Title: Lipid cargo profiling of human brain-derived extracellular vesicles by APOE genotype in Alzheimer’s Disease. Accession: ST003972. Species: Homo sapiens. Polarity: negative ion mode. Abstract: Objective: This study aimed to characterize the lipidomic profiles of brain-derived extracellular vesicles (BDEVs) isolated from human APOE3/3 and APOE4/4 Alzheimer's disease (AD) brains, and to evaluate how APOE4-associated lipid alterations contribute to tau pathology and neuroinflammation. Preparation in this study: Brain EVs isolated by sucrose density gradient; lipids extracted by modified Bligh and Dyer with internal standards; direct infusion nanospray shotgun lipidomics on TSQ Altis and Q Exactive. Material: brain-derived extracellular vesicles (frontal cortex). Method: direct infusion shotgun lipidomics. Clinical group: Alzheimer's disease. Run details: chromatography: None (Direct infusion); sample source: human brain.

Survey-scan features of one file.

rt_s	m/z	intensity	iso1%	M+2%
59	912.572	3.5e4	-	-
59	925.928	3.4e4	-	-
59	655.565	3.3e4	-	-
59	654.307	3.3e4	-	-
59	773.555	3.0e4	-	-
59	914.506	3.0e4	-	-
59	656.513	2.9e4	-	-
59	703.522	2.8e4	-	-
59	947.516	2.6e4	-	-
59	574.146	2.4e4	-	-
59	827.565	3.2e4	76	-
59	637.357	3.1e4	-	-
59	659.521	3.0e4	-	-
59	715.005	2.9e4	-	-
60	560.456	4.5e4	-	-
61	690.947	3.7e4	-	-
61	659.540	3.6e4	-	-
61	858.931	3.2e4	-	-
61	767.940	7.4e4	-	-
61	567.951	6.9e4	-	-
61	817.937	6.5e4	-	-
61	608.953	6.3e4	-	-
61	610.453	5.7e4	-	-
61	674.953	5.4e4	-	-
61	784.941	5.4e4	-	-
61	625.946	5.3e4	-	-
61	740.013	5.2e4	-	-
61	859.936	4.6e4	-	-
61	908.928	4.3e4	-	-
61	660.451	4.2e4	-	-
61	808.936	3.8e4	-	-
61	867.934	3.6e4	-	-
61	700.942	3.3e4	-	-
61	918.838	2.6e4	-	-
65	588.495	7.1e4	-	-
65	842.629	3.9e4	-	-
65	797.568	7.8e4	53	-
65	728.563	7.0e4	-	-
65	627.561	5.8e4	-	-
65	725.479	4.3e4	-	-
65	741.506	4.2e4	-	-
65	902.607	4.1e4	-	-
65	850.647	4.1e4	-	-
65	723.519	3.9e4	-	-
65	744.484	3.5e4	-	-
65	877.630	3.1e4	-	-
65	899.533	3.1e4	-	-
65	752.560	3.0e4	-	-
65	754.577	2.5e4	-	-
67	822.564	7.1e4	-	-
67	807.504	4.2e4	-	-
67	838.395	4.1e4	-	-
67	729.565	3.7e4	-	-
67	872.531	3.0e4	-	-
67	950.535	2.5e4	-	-
67	570.467	2.2e4	-	-
67	580.965	6.5e4	-	-
67	750.938	4.8e4	-	-
67	902.550	4.7e4	-	-
67	700.941	4.3e4	-	-
67	593.956	4.3e4	-	-
67	653.387	3.2e4	-	-
67	763.513	3.2e4	-	-
67	609.360	2.7e4	-	-
67	841.538	2.6e4	-	-
67	755.544	2.6e4	-	-
68	846.641	6.6e4	-	-
68	974.791	4.2e4	-	-
68	854.937	2.9e4	-	-
69	960.938	2.7e4	-	-
69	604.517	5.3e4	-	-
69	584.519	4.5e4	-	-
69	846.531	3.8e4	-	-
69	867.523	3.8e4	-	-
69	799.535	3.1e4	-	-
69	783.539	2.6e4	-	-
70	819.538	4.5e4	-	-
70	818.550	3.9e4	-	-
70	602.177	3.0e4	-	-
70	735.982	2.5e4	-	-
70	606.380	2.4e4	-	-
70	772.552	7.9e4	-	-
70	843.597	7.4e4	-	-
70	850.526	7.3e4	-	-
70	867.597	7.0e4	40	-
70	898.511	6.7e4	-	-
70	686.605	6.4e4	-	-
70	917.543	6.3e4	70	-
70	856.538	6.3e4	-	-
70	887.613	6.2e4	-	-
70	819.520	6.2e4	-	-
70	859.535	5.7e4	-	-
70	818.584	5.6e4	-	-
70	700.502	5.3e4	-	-
70	559.288	5.1e4	-	-
70	745.505	4.9e4	-	-
70	556.319	4.1e4	-	-
70	870.516	3.9e4	-	-
70	660.556	3.7e4	-	-
70	742.499	3.7e4	-	-
70	805.524	3.6e4	-	-
70	571.499	3.6e4	-	-
70	751.530	3.6e4	-	-
70	772.516	3.5e4	-	-
70	898.546	3.5e4	-	-
70	757.505	3.4e4	-	-
70	654.364	3.3e4	-	-
70	914.506	3.3e4	-	-
70	743.489	3.0e4	-	-
71	810.567	6.2e4	71	-
71	715.006	4.0e4	-	-
71	795.599	3.7e4	-	-
71	856.501	3.3e4	-	-
71	749.999	3.3e4	-	-
71	594.343	3.2e4	-	-
71	760.553	5.2e4	-	-
71	793.560	4.0e4	-	-
71	592.364	3.7e4	-	-
71	763.527	3.1e4	-	-
71	603.478	2.8e4	-	-
72	908.644	7.7e4	-	-
72	863.641	4.1e4	-	-
72	740.539	4.0e4	-	-
72	701.948	3.9e4	-	-
72	845.612	3.5e4	-	-
72	881.503	3.3e4	-	-
72	817.506	2.3e4	-	-
72	769.505	4.1e4	-	-
72	589.499	3.8e4	-	-
72	870.554	2.9e4	-	-
73	874.611	3.7e4	-	-
74	752.561	4.4e4	-	-
74	700.941	3.1e4	-	-
75	601.954	7.8e4	-	-
75	619.418	6.5e4	-	-
75	740.013	3.4e4	-	-
75	684.947	7.0e4	-	-
75	775.938	6.9e4	-	-
75	778.541	6.5e4	-	-
75	925.929	6.1e4	-	-
75	901.549	6.0e4	-	-
75	784.513	5.0e4	-	-
75	826.560	4.4e4	-	-
75	827.523	3.9e4	-	-
75	790.942	3.8e4	-	-
75	968.947	3.6e4	-	-
75	850.933	3.3e4	-	-
75	674.369	3.3e4	-	-
75	661.549	3.2e4	-	-
75	798.566	2.9e4	-	-
75	760.950	2.8e4	-	-
75	735.481	2.8e4	-	-
75	877.631	2.7e4	-	-
76	810.565	6.5e4	-	-
76	893.540	6.3e4	-	-
76	631.546	6.3e4	-	-
76	696.375	5.7e4	-	-
76	852.508	5.4e4	-	-
76	889.675	5.3e4	-	-
76	850.667	5.1e4	-	-
76	887.613	5.1e4	-	-
76	842.550	5.1e4	-	-
76	710.473	4.3e4	-	-
76	851.530	4.2e4	-	-
76	894.627	4.0e4	-	-
76	797.519	3.9e4	-	-
76	772.516	3.9e4	-	-
76	556.306	3.8e4	-	-
76	867.935	3.8e4	-	-
76	678.364	3.6e4	-	-
76	773.555	3.6e4	-	-
76	875.679	2.9e4	-	-
76	783.539	2.8e4	-	-
77	627.561	5.6e4	-	-
77	604.517	5.5e4	-	-
77	835.629	4.7e4	-	-
77	602.530	4.3e4	-	-
77	653.494	4.3e4	-	-
78	705.436	3.3e4	-	-
78	652.481	2.6e4	-	-
78	822.636	4.0e4	-	-
78	793.560	3.4e4	-	-
78	858.625	2.8e4	-	-
79	782.500	4.8e4	-	-
79	762.508	4.7e4	-	-
79	861.664	4.6e4	-	-
79	650.369	4.5e4	-	-
79	827.565	4.1e4	-	-
79	845.612	4.0e4	-	-
79	699.479	3.5e4	-	-
79	742.498	3.5e4	-	-
79	865.505	3.3e4	-	-
79	634.338	3.3e4	-	-
79	625.946	2.8e4	-	-
79	744.484	2.6e4	-	-
79	779.545	2.6e4	-	-
79	614.529	2.5e4	-	-
80	680.959	5.7e4	-	-
80	780.954	3.6e4	-	-
80	854.523	4.1e4	-	-
